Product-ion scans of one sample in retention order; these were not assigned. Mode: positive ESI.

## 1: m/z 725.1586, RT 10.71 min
Major [15-100%]	531.280 / 281.052 / 503.102 / 725.148 / 341.020 / 665.191 / 221.085 / 429.088 / 355.072 / 665.008 / 448.997 / 415.041 / 665.470 / 721.482 / 643.523 / 530.990 / 708.500 / 337.042 / 707.221 / 620.947 / 664.981 / 665.090

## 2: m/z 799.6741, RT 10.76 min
Major [15-100%]	799.677 / 411.047 / 412.050 / 217.018
Minor [0-15%]	606.078 / 218.022 / 605.075 / 588.064 / 782.085 / 355.070 / 356.073 / 543.436

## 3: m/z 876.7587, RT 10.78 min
Major [15-100%]	577.517 / 603.533
Minor [0-15%]	871.769 / 579.532 / 575.503 / 601.518 / 576.505 / 602.518 / 859.774 / 578.520 / 605.545

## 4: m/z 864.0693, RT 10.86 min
Major [15-100%]	564.506 / 563.502 / 590.523 / 604.534 / 578.520 / 576.506 / 566.523 / 589.516 / 577.522
Minor [0-15%]	846.794 / 575.502 / 565.520 / 603.530 / 580.530 / 592.573 / 590.557 / 591.537 / 564.544 / 592.545 / 601.531 / 669.997 / 589.546

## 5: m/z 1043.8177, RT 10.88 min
Major [15-100%]	1043.818 / 195.036
Minor [0-15%]	983.759 / 873.778 / 882.759 / 871.778 / 983.690 / 958.759 / 983.988 / 116.967 / 1001.798 / 885.804 / 579.544

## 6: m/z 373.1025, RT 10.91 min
Major [15-100%]	357.068 / 268.997 / 373.099 / 355.070 / 266.999
Minor [0-15%]	73.049 / 252.965 / 283.048 / 267.999 / 271.941 / 326.965 / 195.036 / 315.059 / 116.968 / 287.004 / 250.985 / 250.969

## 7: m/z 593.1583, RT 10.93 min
Major [15-100%]	355.070 / 593.157 / 195.035 / 281.051 / 266.999
Minor [0-15%]	221.084 / 393.035 / 577.130 / 400.984 / 377.062 / 310.310 / 371.102 / 415.035 / 147.066 / 503.108 / 429.088 / 341.019 / 73.049 / 326.966 / 533.005 / 399.254 / 489.051

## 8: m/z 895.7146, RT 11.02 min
Major [15-100%]	608.569 / 580.538 / 607.566 / 579.534
Minor [0-15%]	895.710

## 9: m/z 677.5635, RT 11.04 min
Major [15-100%]	677.563 / 617.180 / 579.537
Minor [0-15%]	558.159 / 616.177 / 618.174

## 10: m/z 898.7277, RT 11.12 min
Major [15-100%]	601.518 / 599.503 / 881.759
Minor [0-15%]	603.534 / 577.518 / 625.519 / 575.502 / 863.749

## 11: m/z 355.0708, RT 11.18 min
Major [15-100%]	355.072 / 266.999
Minor [0-15%]	73.049 / 295.204 / 250.968 / 59.065 / 102.093 / 234.980 / 285.008 / 338.219 / 295.012 / 295.098 / 195.036 / 297.233 / 165.068 / 98.976 / 234.921 / 159.116 / 339.038 / 338.163 / 146.875

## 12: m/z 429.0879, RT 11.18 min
Major [15-100%]	371.053 / 429.088 / 165.091 / 195.035 / 341.020 / 329.004 / 116.967 / 235.067 / 324.985
Minor [0-15%]	147.065 / 193.021 / 73.049 / 369.152 / 268.949 / 310.996 / 193.055 / 369.114 / 177.093 / 309.212 / 137.096 / 134.979 / 237.085

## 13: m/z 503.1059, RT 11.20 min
Major [15-100%]	503.110 / 281.050 / 326.963 / 444.991 / 415.040 / 195.036 / 443.095
Minor [0-15%]	421.227 / 485.167 / 442.976 / 147.063 / 486.357 / 309.205 / 237.084 / 341.020 / 299.061 / 443.207 / 221.079 / 468.273 / 443.276 / 360.152 / 355.073

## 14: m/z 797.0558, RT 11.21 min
Major [15-100%]	603.029 / 797.057 / 523.469
Minor [0-15%]	427.010 / 551.502 / 524.472 / 411.048 / 217.017 / 340.900 / 500.921 / 409.032

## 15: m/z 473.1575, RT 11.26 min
Major [15-100%]	237.083 / 195.036 / 473.160 / 116.969
Minor [0-15%]	279.092 / 134.978

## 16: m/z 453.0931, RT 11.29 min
Major [15-100%]	259.065 / 217.018 / 453.093

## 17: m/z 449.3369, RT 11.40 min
Major [15-100%]	59.064
Minor [0-15%]	343.015 / 195.036 / 431.092 / 389.138 / 345.018 / 344.010 / 433.079 / 255.003 / 386.968 / 116.969 / 207.035

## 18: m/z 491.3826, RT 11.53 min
Major [15-100%]	491.389 / 59.064
Minor [0-15%]	431.089 / 195.036 / 433.358 / 343.016 / 297.135 / 431.256 / 431.136 / 431.179 / 297.240 / 326.976 / 116.968 / 433.257 / 101.117 / 386.971 / 357.139 / 431.004 / 100.112

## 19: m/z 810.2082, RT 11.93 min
Major [15-100%]	616.175 / 810.205

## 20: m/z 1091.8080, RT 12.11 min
Major [15-100%]	1091.808
Minor [0-15%]	355.070 / 429.089 / 281.051 / 371.101 / 221.084 / 503.108 / 356.070 / 430.090 / 341.018 / 295.104 / 445.120 / 504.111 / 1083.294 / 369.123 / 223.062 / 297.081 / 207.031 / 577.128 / 415.037 / 1031.848 / 282.052

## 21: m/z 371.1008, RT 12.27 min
Major [15-100%]	195.036 / 116.969 / 329.008 / 355.070 / 267.000
Minor [0-15%]	310.997 / 268.950 / 353.044 / 371.100 / 184.856 / 129.055 / 134.979 / 281.050 / 250.969 / 73.049

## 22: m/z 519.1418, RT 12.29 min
Major [15-100%]	281.051 / 519.137 / 415.038 / 503.102 / 147.066 / 326.964
Minor [0-15%]	341.019 / 221.084 / 265.018 / 195.037 / 429.084 / 207.031 / 149.045 / 355.070 / 399.000 / 459.102 / 459.065 / 458.992 / 436.253 / 325.264 / 399.036 / 474.994

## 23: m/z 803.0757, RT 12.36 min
Major [15-100%]	393.036 / 803.070 / 609.047
Minor [0-15%]	377.061 / 217.018 / 743.454

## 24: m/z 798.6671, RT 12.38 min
Major [15-100%]	411.047 / 217.018 / 605.075 / 798.664
Minor [0-15%]	587.060

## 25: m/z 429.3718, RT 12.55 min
Major [15-100%]	429.373 / 165.091 / 371.055 / 195.035
Minor [0-15%]	235.068 / 329.007 / 116.968 / 205.123 / 193.020 / 310.997 / 341.017 / 268.950 / 237.083 / 59.064 / 371.163 / 163.113 / 235.179 / 137.097 / 191.106 / 179.109 / 353.044

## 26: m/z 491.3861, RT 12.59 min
Major [15-100%]	491.385 / 59.064
Minor [0-15%]	195.036 / 408.188 / 408.234 / 297.236 / 432.358 / 431.244 / 371.231 / 431.080 / 431.283 / 116.967 / 387.081 / 433.244 / 474.253 / 474.273 / 100.113 / 431.198 / 413.244 / 403.079 / 238.995 / 473.236

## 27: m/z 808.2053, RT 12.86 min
Major [15-100%]	808.209 / 614.181
Minor [0-15%]	616.176

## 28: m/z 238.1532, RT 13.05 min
Major [15-100%]	116.969 / 196.039 / 238.155 / 117.972 / 195.036 / 84.083 / 196.144 / 196.108 / 221.152 / 136.922
Minor [0-15%]	137.035 / 154.098 / 154.062 / 165.128 / 134.978 / 179.081 / 114.954 / 112.052 / 57.074 / 155.081 / 88.938 / 177.948

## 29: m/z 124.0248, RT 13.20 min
Major [15-100%]	83.000 / 124.024 / 111.005 / 64.929
Minor [0-15%]	107.073 / 105.957 / 101.010 / 101.001 / 64.934

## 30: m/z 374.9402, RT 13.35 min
Major [15-100%]	314.986 / 293.005 / 374.939 / 232.982 / 216.950 / 256.965
Minor [0-15%]	148.889 / 217.019 / 272.911 / 334.029 / 229.928 / 356.966 / 332.996 / 311.023 / 270.911 / 146.874 / 230.897 / 250.993 / 313.996

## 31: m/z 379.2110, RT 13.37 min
Major [15-100%]	214.954 / 149.024 / 257.001 / 379.205 / 256.964 / 258.944 / 196.944
Minor [0-15%]	154.932 / 319.002 / 198.959 / 195.037 / 258.967 / 216.950 / 249.078 / 318.946 / 143.154 / 319.161 / 275.014 / 300.986 / 277.026 / 236.141 / 318.983

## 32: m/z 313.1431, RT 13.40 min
Major [15-100%]	149.023 / 91.056 / 313.147 / 205.085
Minor [0-15%]	296.231 / 271.938 / 118.087 / 59.065 / 212.058 / 119.089 / 212.135 / 255.180 / 295.247 / 152.111 / 271.120

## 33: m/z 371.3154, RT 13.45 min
Major [15-100%]	195.035 / 116.969 / 329.007 / 59.064
Minor [0-15%]	129.056 / 268.951 / 310.995 / 353.044 / 293.004 / 147.064 / 232.983 / 184.855 / 134.980 / 286.959 / 111.046 / 101.062 / 252.956 / 266.999 / 259.193 / 355.074 / 118.984 / 295.001

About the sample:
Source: Homo sapiens
Sample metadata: run type: standard
Title: Metabolomics Workbench ST000662 - GNPS - Lipidomics of hormone-sensitive lipase variants
